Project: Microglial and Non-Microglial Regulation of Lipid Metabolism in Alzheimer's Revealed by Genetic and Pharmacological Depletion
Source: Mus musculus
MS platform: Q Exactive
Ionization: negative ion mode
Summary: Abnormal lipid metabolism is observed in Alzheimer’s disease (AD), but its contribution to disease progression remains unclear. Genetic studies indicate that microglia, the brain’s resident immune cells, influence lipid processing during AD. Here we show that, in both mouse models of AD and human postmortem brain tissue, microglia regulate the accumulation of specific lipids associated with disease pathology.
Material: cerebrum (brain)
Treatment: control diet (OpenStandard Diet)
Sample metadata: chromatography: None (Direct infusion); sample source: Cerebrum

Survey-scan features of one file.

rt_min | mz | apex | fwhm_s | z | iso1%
3.11 | 737.491 | 2.4e4 | 7 | - | -
3.11 | 954.839 | 2.3e4 | 11 | - | -
3.11 | 738.504 | 2.2e4 | 5 | 2 | 77
3.11 | 749.993 | 2.1e4 | 9 | 2 | 90
3.11 | 618.446 | 2.1e4 | 4 | - | -
3.11 | 692.957 | 2.0e4 | 8 | - | -
3.11 | 948.859 | 2.0e4 | 13 | - | -
3.11 | 896.978 | 1.8e4 | 12 | - | -
3.11 | 834.559 | 1.7e4 | 7 | - | -
3.11 | 624.298 | 1.7e4 | 8 | - | -
3.11 | 862.977 | 1.5e4 | 8 | - | -
3.11 | 656.958 | 1.5e4 | 4 | - | -
3.11 | 769.389 | 1.4e4 | 6 | - | -
3.11 | 735.441 | 1.4e4 | 8 | - | -
3.11 | 613.278 | 1.3e4 | 4 | - | -
3.11 | 878.928 | 1.2e4 | 13 | - | -
3.11 | 803.561 | 1.1e4 | 5 | - | -
3.11 | 593.951 | 9.8e3 | 3 | - | -
3.13 | 796.445 | 1.2e4 | 4 | - | -
3.14 | 916.921 | 1.6e4 | 14 | - | -
3.14 | 785.550 | 1.4e4 | 13 | - | -
3.15 | 825.545 | 5.6e4 | 18 | - | -
3.15 | 719.397 | 4.6e4 | 15 | - | -
3.15 | 881.515 | 3.7e4 | 13 | - | -
3.15 | 909.546 | 3.7e4 | 16 | - | -
3.15 | 806.494 | 3.6e4 | 10 | 1 | 55
3.15 | 904.946 | 3.3e4 | 8 | - | -
3.15 | 609.286 | 2.5e4 | 4 | - | -
3.15 | 840.932 | 2.2e4 | 26 | - | -
3.15 | 879.497 | 2.1e4 | 16 | - | -
3.15 | 658.938 | 2.1e4 | 6 | - | -
3.15 | 924.930 | 2.0e4 | 7 | - | -
3.15 | 601.320 | 1.9e4 | 10 | - | -
3.15 | 650.401 | 1.9e4 | 8 | - | -
3.15 | 854.495 | 1.7e4 | 4 | - | -
3.15 | 771.391 | 1.6e4 | 19 | - | -
3.15 | 774.526 | 1.5e4 | 6 | - | -
3.15 | 736.390 | 1.4e4 | 6 | - | -
3.15 | 902.836 | 1.4e4 | 15 | - | -
3.15 | 765.523 | 1.3e4 | 5 | - | -
3.15 | 798.534 | 1.3e4 | 3 | - | -
3.15 | 788.940 | 1.3e4 | 4 | - | -
3.15 | 892.484 | 1.3e4 | 6 | - | -
3.15 | 790.955 | 1.2e4 | 6 | - | -
3.16 | 749.491 | 1.9e4 | 8 | - | -
3.16 | 602.451 | 1.4e4 | 4 | - | -
3.16 | 774.961 | 1.2e4 | 7 | - | -
3.16 | 754.955 | 1.1e4 | 3 | - | -
3.16 | 774.941 | 1.3e4 | 5 | - | -
3.16 | 785.438 | 1.1e4 | 5 | - | -
3.17 | 765.308 | 1.7e4 | 24 | - | -
3.17 | 872.838 | 1.7e4 | 24 | - | -
3.17 | 742.954 | 1.7e4 | 16 | - | -
3.17 | 600.953 | 1.5e4 | 6 | - | -
3.17 | 878.892 | 1.3e4 | 7 | - | -
3.17 | 657.532 | 1.2e4 | 7 | - | -
3.17 | 575.268 | 1.2e4 | 4 | - | -
3.17 | 825.452 | 1.1e4 | 4 | - | -
3.17 | 725.491 | 1.0e4 | 4 | - | -
3.17 | 582.282 | 9.9e3 | 4 | - | -
3.17 | 781.518 | 9.9e3 | 5 | - | -
3.18 | 942.923 | 8.6e4 | 26 | 1 | 13
3.18 | 791.539 | 8.4e4 | 13 | - | -
3.18 | 970.936 | 8.4e4 | 13 | 1 | 23
3.18 | 774.542 | 7.8e4 | 14 | - | -
3.18 | 634.946 | 7.4e4 | 13 | - | -
3.18 | 974.784 | 7.4e4 | 15 | 1 | 50
3.18 | 756.379 | 7.2e4 | 24 | - | -
3.18 | 566.440 | 6.9e4 | 13 | - | -
3.18 | 832.511 | 6.6e4 | 14 | - | -
3.18 | 676.945 | 6.5e4 | 18 | - | -
3.18 | 836.941 | 6.3e4 | 10 | 1 | 25
3.18 | 832.547 | 6.1e4 | 14 | 1 | 54
3.18 | 938.830 | 5.8e4 | 13 | - | -
3.18 | 876.933 | 5.4e4 | 8 | 1 | 25
3.18 | 820.510 | 5.3e4 | 8 | 1 | 55
3.18 | 575.945 | 5.2e4 | 14 | - | -
3.18 | 567.434 | 4.9e4 | 13 | - | -
3.18 | 658.379 | 4.6e4 | 13 | - | -
3.18 | 960.933 | 4.6e4 | 13 | - | -
3.18 | 619.413 | 4.6e4 | 5 | - | -
3.18 | 808.547 | 4.5e4 | 13 | - | -
3.18 | 857.465 | 4.5e4 | 5 | - | -
3.18 | 593.448 | 4.5e4 | 9 | - | -
3.18 | 680.954 | 4.5e4 | 24 | - | -
3.18 | 659.548 | 4.5e4 | 16 | - | -
3.18 | 794.947 | 4.3e4 | 24 | 2 | 63
3.18 | 739.379 | 4.3e4 | 19 | - | -
3.18 | 941.802 | 4.1e4 | 5 | 1 | 67
3.18 | 720.857 | 4.1e4 | 16 | - | -
3.18 | 878.494 | 3.8e4 | 16 | - | -
3.18 | 603.321 | 3.8e4 | 13 | - | -
3.18 | 976.926 | 3.8e4 | 5 | - | -
3.18 | 816.573 | 3.7e4 | 14 | - | -
3.18 | 788.973 | 3.6e4 | 10 | - | -
3.18 | 910.936 | 3.4e4 | 12 | - | -
3.18 | 968.941 | 3.4e4 | 8 | - | -
3.18 | 761.513 | 3.3e4 | 5 | - | -
3.18 | 816.529 | 3.2e4 | 13 | - | -
3.18 | 679.357 | 3.2e4 | 24 | - | -
3.18 | 623.295 | 3.2e4 | 13 | - | -
3.18 | 804.952 | 3.1e4 | 16 | - | -
3.18 | 701.510 | 3.1e4 | 18 | - | -
3.18 | 600.254 | 3.1e4 | 5 | - | -
3.18 | 752.846 | 3.0e4 | 18 | - | -
3.18 | 592.404 | 2.9e4 | 14 | - | -
3.18 | 934.940 | 2.8e4 | 10 | - | -
3.18 | 760.439 | 2.7e4 | 13 | - | -
3.18 | 691.943 | 2.7e4 | 10 | - | -
3.18 | 722.450 | 2.6e4 | 12 | 2 | 79
3.18 | 974.914 | 2.5e4 | 5 | - | -
3.18 | 808.511 | 2.4e4 | 18 | - | -
3.18 | 894.942 | 2.4e4 | 9 | - | -
3.18 | 791.937 | 2.0e4 | 3 | - | -
3.18 | 802.956 | 1.9e4 | 16 | - | -
3.18 | 597.426 | 1.9e4 | 12 | - | -
3.18 | 761.992 | 1.9e4 | 4 | - | -
3.18 | 700.525 | 1.9e4 | 10 | - | -
3.18 | 681.471 | 1.9e4 | 13 | - | -
3.18 | 996.971 | 1.8e4 | 12 | - | -
3.18 | 674.482 | 1.7e4 | 9 | - | -
3.18 | 580.646 | 1.6e4 | 3 | - | -
3.18 | 718.440 | 1.6e4 | 9 | - | -
3.18 | 993.924 | 1.5e4 | 18 | - | -
3.18 | 736.948 | 1.5e4 | 18 | - | -
3.18 | 656.941 | 1.4e4 | 8 | - | -
3.18 | 832.604 | 1.4e4 | 5 | - | -
3.18 | 828.896 | 1.4e4 | 5 | - | -
3.18 | 826.555 | 1.4e4 | 2 | - | -
3.18 | 984.937 | 1.4e4 | 3 | - | -
3.18 | 668.961 | 1.4e4 | 13 | - | -
3.18 | 735.475 | 1.4e4 | 3 | - | -
3.18 | 874.933 | 1.3e4 | 8 | - | -
3.18 | 826.513 | 1.3e4 | 4 | - | -
3.18 | 661.544 | 1.2e4 | 6 | - | -
3.18 | 643.552 | 1.2e4 | 4 | - | -
3.18 | 552.191 | 1.1e4 | 10 | - | -
3.18 | 740.959 | 1.1e4 | 4 | - | -
3.19 | 860.939 | 7.9e4 | 13 | 1 | 23
3.19 | 584.949 | 7.3e4 | 13 | - | -
3.19 | 770.950 | 5.6e4 | 13 | - | -
3.19 | 700.936 | 4.7e4 | 8 | - | -
3.19 | 660.952 | 4.4e4 | 13 | - | -
3.19 | 982.861 | 3.9e4 | 13 | - | -
3.19 | 844.944 | 2.8e4 | 8 | - | -
3.19 | 805.519 | 2.6e4 | 8 | 1 | 66
3.19 | 600.943 | 2.6e4 | 7 | - | -
3.19 | 756.934 | 2.6e4 | 13 | - | -
3.19 | 651.947 | 2.4e4 | 15 | - | -
3.19 | 768.954 | 2.4e4 | 13 | - | -
3.19 | 984.819 | 2.3e4 | 14 | - | -
3.19 | 644.957 | 2.2e4 | 18 | - | -
3.19 | 610.280 | 2.2e4 | 13 | - | -
3.19 | 902.931 | 2.1e4 | 16 | - | -
3.19 | 560.959 | 2.1e4 | 18 | - | -
3.19 | 936.839 | 2.1e4 | 15 | - | -
3.19 | 726.959 | 2.0e4 | 8 | - | -
3.19 | 607.455 | 2.0e4 | 5 | - | -
3.19 | 561.216 | 1.7e4 | 15 | - | -
3.19 | 617.355 | 1.7e4 | 16 | - | -
3.19 | 553.184 | 1.5e4 | 10 | - | -
3.19 | 796.510 | 1.4e4 | 8 | - | -
3.19 | 720.953 | 1.2e4 | 8 | - | -
3.19 | 727.001 | 1.0e4 | 3 | - | -
3.19 | 604.965 | 9.1e3 | 8 | - | -
3.24 | 643.445 | 4.3e4 | 4 | - | -
3.24 | 560.452 | 3.8e4 | 5 | - | -
3.24 | 909.423 | 2.5e4 | 4 | 2 | 137
3.24 | 670.957 | 1.6e4 | 5 | - | -
3.25 | 576.952 | 8.8e4 | 4 | - | -
3.25 | 958.917 | 8.7e4 | 3 | - | -
3.25 | 860.939 | 8.4e4 | 4 | - | -
3.25 | 760.945 | 8.3e4 | 4 | - | -
3.25 | 787.529 | 8.1e4 | 4 | - | -
3.25 | 746.510 | 8.0e4 | 2 | - | -
3.25 | 970.936 | 7.8e4 | 4 | - | -
3.25 | 858.924 | 7.8e4 | 3 | - | -
3.25 | 745.483 | 7.8e4 | 3 | - | -
3.25 | 839.560 | 7.5e4 | 5 | 1 | 32
3.25 | 774.542 | 7.5e4 | 3 | 1 | 58
3.25 | 942.923 | 7.0e4 | 4 | - | -
3.25 | 759.937 | 6.9e4 | 4 | - | -
3.25 | 762.505 | 6.8e4 | 2 | 1 | 47
3.25 | 882.526 | 6.6e4 | 4 | - | -
3.25 | 584.949 | 6.6e4 | 4 | - | -
3.25 | 756.379 | 6.5e4 | 4 | - | -
3.25 | 908.921 | 6.4e4 | 4 | 1 | 53
3.25 | 727.372 | 6.0e4 | 4 | - | -
3.25 | 804.515 | 5.9e4 | 3 | 1 | 55
3.25 | 804.573 | 5.7e4 | 3 | 1 | 42
3.25 | 808.928 | 5.5e4 | 4 | - | -
3.25 | 941.802 | 5.4e4 | 2 | 1 | 58
3.25 | 619.413 | 5.2e4 | 4 | - | -
3.25 | 974.827 | 5.1e4 | 3 | - | -
3.25 | 865.499 | 4.7e4 | 3 | - | -
3.25 | 575.945 | 4.6e4 | 4 | - | -
3.25 | 750.542 | 4.6e4 | 3 | 1 | 59
3.25 | 941.917 | 4.5e4 | 5 | - | -
3.25 | 660.952 | 4.5e4 | 4 | - | -
3.25 | 673.479 | 4.5e4 | 2 | - | -
